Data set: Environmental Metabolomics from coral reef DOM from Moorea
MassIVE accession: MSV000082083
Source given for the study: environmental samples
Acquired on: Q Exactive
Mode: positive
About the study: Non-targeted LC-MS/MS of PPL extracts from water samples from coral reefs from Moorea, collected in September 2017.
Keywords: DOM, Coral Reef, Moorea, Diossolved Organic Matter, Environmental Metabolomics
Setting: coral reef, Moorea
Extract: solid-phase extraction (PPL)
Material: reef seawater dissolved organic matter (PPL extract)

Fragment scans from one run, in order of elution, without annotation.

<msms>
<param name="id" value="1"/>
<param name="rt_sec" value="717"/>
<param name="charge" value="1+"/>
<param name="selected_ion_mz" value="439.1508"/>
<Mz>371.163</Mz>
<height>1.00</height>
</msms>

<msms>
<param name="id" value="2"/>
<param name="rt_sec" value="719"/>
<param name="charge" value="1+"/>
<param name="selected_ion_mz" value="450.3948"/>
<Mz>95.086 109.101 137.096 154.123 186.149 418.369</Mz>
<height>0.04 0.12 0.05 0.67 1.00 0.04</height>
</msms>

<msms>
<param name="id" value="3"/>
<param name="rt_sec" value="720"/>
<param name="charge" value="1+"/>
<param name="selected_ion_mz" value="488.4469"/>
<Mz>81.070 91.054 93.070 95.086 110.097 119.086 121.101 125.096 136.112 151.112 168.139 456.427</Mz>
<height>0.06 0.18 0.26 0.06 0.05 0.72 0.03 0.03 1.00 0.23 0.45 0.07</height>
</msms>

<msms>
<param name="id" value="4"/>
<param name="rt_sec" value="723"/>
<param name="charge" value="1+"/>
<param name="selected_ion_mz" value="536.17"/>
<Mz>91.057 149.045 167.056 223.064 225.043 239.095 281.051 283.030 299.062 344.977 359.029 415.037 503.108</Mz>
<height>0.11 0.15 0.29 0.04 0.05 0.08 0.11 0.06 1.00 0.16 0.09 0.14 0.04</height>
</msms>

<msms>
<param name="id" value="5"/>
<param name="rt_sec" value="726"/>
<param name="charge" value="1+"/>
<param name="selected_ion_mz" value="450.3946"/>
<Mz>109.102 137.097 154.123 186.149</Mz>
<height>0.11 0.05 0.66 1.00</height>
</msms>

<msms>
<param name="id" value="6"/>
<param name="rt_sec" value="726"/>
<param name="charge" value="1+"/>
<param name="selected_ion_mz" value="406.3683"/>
<Mz>91.054 93.070 95.086 110.097 119.086 125.096 136.112 138.128 151.112 168.139 256.263 374.343</Mz>
<height>0.19 0.37 0.04 0.05 0.80 0.04 1.00 0.04 0.37 0.47 0.11 0.08</height>
</msms>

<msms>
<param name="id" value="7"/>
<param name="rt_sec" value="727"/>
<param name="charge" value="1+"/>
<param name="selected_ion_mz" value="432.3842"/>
<Mz>81.070 91.054 93.070 95.086 107.086 109.065 110.097 119.086 125.096 136.112 138.128 151.112 168.139 400.358</Mz>
<height>0.04 0.21 0.38 0.07 0.05 0.03 0.04 0.85 0.04 1.00 0.04 0.35 0.39 0.09</height>
</msms>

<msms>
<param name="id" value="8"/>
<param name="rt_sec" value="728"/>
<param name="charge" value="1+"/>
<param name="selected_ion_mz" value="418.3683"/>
<Mz>81.070 83.086 91.054 93.070 95.086 97.101 109.101 110.097 111.081 119.086 136.112 137.096 154.123 282.279</Mz>
<height>0.07 0.04 0.15 0.43 0.19 0.04 0.12 0.06 0.06 0.29 0.32 0.18 1.00 0.09</height>
</msms>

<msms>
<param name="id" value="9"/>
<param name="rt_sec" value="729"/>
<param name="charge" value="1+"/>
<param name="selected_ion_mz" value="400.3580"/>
<Mz>91.054 93.070 119.086 136.112</Mz>
<height>0.13 0.10 1.00 0.33</height>
</msms>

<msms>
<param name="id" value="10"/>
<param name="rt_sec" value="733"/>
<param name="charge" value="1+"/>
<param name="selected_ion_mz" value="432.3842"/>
<Mz>81.070 91.054 93.070 95.086 110.096 119.086 121.101 136.112 138.128 151.112 168.138 400.358</Mz>
<height>0.04 0.18 0.35 0.05 0.05 0.78 0.03 1.00 0.06 0.36 0.51 0.10</height>
</msms>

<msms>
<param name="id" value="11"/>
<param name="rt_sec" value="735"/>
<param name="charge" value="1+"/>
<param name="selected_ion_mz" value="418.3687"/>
<Mz>81.070 83.086 91.054 93.070 95.086 109.102 110.096 111.080 119.086 136.112 137.096 154.123 265.253 282.278</Mz>
<height>0.07 0.06 0.11 0.42 0.24 0.14 0.09 0.06 0.35 0.34 0.22 1.00 0.05 0.14</height>
</msms>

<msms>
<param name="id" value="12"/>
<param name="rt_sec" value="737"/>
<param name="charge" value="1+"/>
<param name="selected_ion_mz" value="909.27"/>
<Mz>91.058 167.056 285.009 299.061 300.062 355.071 356.071 359.028 360.032 361.027 371.065 445.083 446.084 909.274</Mz>
<height>0.61 0.25 0.25 0.23 0.21 0.30 0.23 0.45 0.34 0.09 0.10 0.25 0.26 1.00</height>
</msms>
